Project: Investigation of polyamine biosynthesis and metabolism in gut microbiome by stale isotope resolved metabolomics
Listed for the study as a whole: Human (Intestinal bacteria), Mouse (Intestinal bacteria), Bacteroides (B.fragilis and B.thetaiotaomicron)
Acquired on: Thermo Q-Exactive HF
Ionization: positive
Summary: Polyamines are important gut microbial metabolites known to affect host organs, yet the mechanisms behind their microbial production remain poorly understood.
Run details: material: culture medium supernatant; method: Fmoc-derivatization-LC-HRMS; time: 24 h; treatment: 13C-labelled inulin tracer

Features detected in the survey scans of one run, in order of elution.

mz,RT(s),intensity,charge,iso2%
289.9913,336,8.4e5,-,-
386.1475,337,1.1e6,-,-
287.9847,337,4.9e5,-,-
83.0860,337,6.6e5,-,-
130.1226,337,6.2e5,-,-
188.1466,337,5.0e5,-,-
151.1116,337,4.8e5,-,-
120.0237,338,7.1e5,-,-
457.1863,338,5.5e5,-,-
130.1548,338,8.2e5,-,-
149.0447,338,5.9e5,-,-
410.1454,339,9.5e5,-,-
104.0497,339,3.1e6,-,-
341.1685,339,1.8e6,1,-
81.0704,340,2.3e6,-,-
404.1866,340,8.2e5,-,-
390.1589,340,5.5e5,-,-
405.1900,340,2.4e6,1,9
136.0214,340,1.8e6,-,-
130.1541,340,1.1e6,-,-
143.0394,340,5.8e5,-,-
130.1227,340,5.3e5,-,-
102.0916,341,7.0e5,-,-
152.0163,341,5.4e5,-,-
104.0497,341,2.2e6,-,-
387.1601,341,1.9e6,-,-
433.2214,341,9.7e5,-,-
282.2090,341,5.7e5,-,-
88.1125,341,9.3e5,-,-
79.0549,342,1.5e6,-,-
101.0964,342,1.4e6,-,-
104.0497,342,3.0e6,-,-
91.0394,343,1.7e6,-,-
149.0447,343,5.4e5,-,-
160.0788,343,8.7e5,-,-
136.0214,344,1.8e6,-,-
80.0500,344,1.2e6,-,-
266.0875,345,2.0e6,1,10
102.1280,345,1.6e6,-,-
160.0788,345,1.1e6,1,-
130.1545,345,1.0e6,-,-
268.0942,345,8.3e5,1,19
130.1540,345,8.9e5,-,-
136.0214,346,1.7e6,-,-
135.0803,346,1.1e6,1,-
364.2013,346,7.1e5,1,-
175.0599,346,6.4e5,-,-
149.0447,346,5.7e5,-,-
372.2011,346,1.1e6,-,-
327.1433,346,9.4e5,1,-
130.0080,347,6.4e5,-,-
81.0704,347,2.3e6,-,-
184.1150,347,8.7e5,1,-
95.0859,347,6.2e5,-,-
285.0753,348,5.7e5,1,-
149.0447,348,5.4e5,-,-
80.0500,348,1.2e6,-,-
130.1541,348,9.1e5,-,-
88.1125,349,9.9e5,-,-
195.0802,349,1.7e6,1,-
135.1166,349,1.2e6,-,-
81.0704,349,2.2e6,-,-
157.0858,349,5.0e5,-,-
282.1233,350,1.2e6,1,-
130.1543,350,9.5e5,-,-
104.0498,350,1.5e6,-,-
80.0500,350,1.2e6,-,-
165.0697,351,6.4e5,1,-
192.1017,351,5.1e5,-,-
130.1541,351,9.3e5,1,-
80.0500,352,1.2e6,-,-
83.0860,352,6.5e5,-,-
85.0653,352,9.1e5,-,-
136.0214,353,1.9e6,-,-
80.0500,353,1.1e6,-,-
112.0758,353,6.4e5,-,-
309.1326,353,6.1e5,-,-
284.0439,353,4.9e5,-,-
288.0573,354,7.5e5,1,13
286.0506,354,6.6e5,-,-
441.2079,354,6.0e5,-,-
95.0859,354,6.0e5,-,-
130.1225,354,4.8e5,-,-
81.0704,354,2.3e6,-,-
79.0548,354,1.9e6,-,-
112.0758,354,1.4e6,-,-
85.0653,355,8.9e5,-,-
477.1749,355,7.1e5,-,-
95.0859,356,6.4e5,1,-
130.1224,356,5.0e5,-,-
112.0759,356,1.8e6,1,-
246.2424,356,1.7e6,1,-
80.0500,356,1.3e6,-,-
130.1542,356,9.2e5,-,-
130.1547,356,7.3e5,-,-
88.1125,356,1.1e6,-,-
104.0497,357,2.6e6,-,-
149.0447,357,5.6e5,-,-
104.0497,358,2.2e6,-,-
202.2163,358,1.6e6,1,-
130.1539,358,1.0e6,-,-
85.0653,358,8.1e5,-,-
414.1423,359,9.3e5,-,-
149.0447,359,5.2e5,-,-
394.2218,360,9.7e5,1,-
238.0858,360,1.0e6,1,-
290.2685,360,9.7e5,1,-
209.1170,360,5.7e5,1,-
195.0803,360,1.5e6,1,-
102.1280,360,1.4e6,-,-
108.0527,360,9.6e5,-,-
85.0653,360,9.5e5,-,-
149.0447,360,6.2e5,-,-
151.1116,360,5.3e5,-,-
130.1225,361,5.1e5,-,-
83.0860,362,6.5e5,-,-
415.1550,362,1.6e6,-,-
212.1642,362,1.4e6,-,-
432.1816,362,1.2e6,-,-
438.1404,362,8.3e5,-,-
292.1803,362,5.3e5,-,-
141.0907,362,5.0e5,-,-
91.0394,362,1.7e6,-,-
461.2162,362,5.7e5,-,-
85.0653,363,8.4e5,1,-
81.0704,364,2.4e6,-,-
270.0647,364,1.2e6,1,-
384.2123,364,6.6e5,1,-
95.0859,364,6.5e5,-,-
282.2090,364,6.2e5,-,-
410.2279,365,1.2e6,1,-
299.2355,365,7.4e5,-,-
228.0807,365,6.4e5,1,-
197.1646,365,9.9e5,1,-
152.1432,366,5.6e5,-,-
102.1280,367,1.5e6,-,-
133.1010,367,6.2e5,-,-
130.1543,367,1.0e6,-,-
149.9773,367,6.9e5,-,-
151.1116,367,6.1e5,-,-
130.1224,367,5.1e5,-,-
104.0497,368,2.9e6,-,-
139.1116,368,1.6e6,-,-
81.0704,368,2.6e6,-,-
463.1691,368,1.1e6,-,-
187.0864,368,8.0e5,-,-
123.1169,368,7.1e5,-,-
117.0911,368,6.6e5,-,-
461.1623,368,7.7e5,-,-
252.1082,368,7.0e5,1,13
174.0945,368,6.6e5,1,13
88.1125,369,1.1e6,-,-
131.0682,369,6.0e5,-,-
190.0860,369,4.7e5,1,-
80.0500,369,1.3e6,-,-
130.0652,369,4.9e5,-,-
104.0497,370,2.9e6,-,-
101.0964,370,1.6e6,-,-
257.2219,370,8.0e5,1,-
102.0916,370,7.0e5,-,-
216.1955,370,1.1e6,-,-
481.1520,370,6.5e5,-,-
98.5124,370,5.3e5,-,-
91.0394,371,1.8e6,-,-
133.0646,371,1.1e6,-,-
149.0447,371,5.6e5,-,-
130.1543,372,1.1e6,1,-
211.0750,372,9.6e5,1,-
88.0761,372,5.4e5,-,-
85.0653,373,9.5e5,-,-
373.3029,373,6.3e5,-,-
298.1182,373,6.1e5,1,-
81.0704,374,2.3e6,-,-
116.0527,374,1.9e6,-,-
343.1115,375,6.8e5,-,-
262.0650,375,8.7e5,-,-
280.0756,375,5.7e5,-,-
91.0546,375,4.9e5,-,-
119.0856,376,1.4e6,-,-
292.1933,376,5.5e5,-,-
81.0704,376,2.3e6,-,-
136.0214,376,2.0e6,-,-
384.1379,376,1.0e6,1,7
366.1274,376,9.5e5,-,-
264.1984,376,9.4e5,-,-
246.1879,376,1.8e6,-,-
169.1412,376,1.0e6,-,-
87.0445,376,5.9e5,-,-
252.0807,376,4.8e5,-,-
79.0548,377,1.9e6,-,-
355.2615,377,7.0e5,-,-
150.0265,377,1.1e6,-,-
418.1195,377,8.8e5,-,-
245.1845,377,6.0e5,-,-
119.0856,377,1.9e6,1,-
327.2303,377,5.5e5,-,-
115.1119,378,1.1e6,-,-
242.2837,379,9.8e5,-,-
147.0802,379,8.4e5,1,-
129.1274,379,8.3e5,-,-
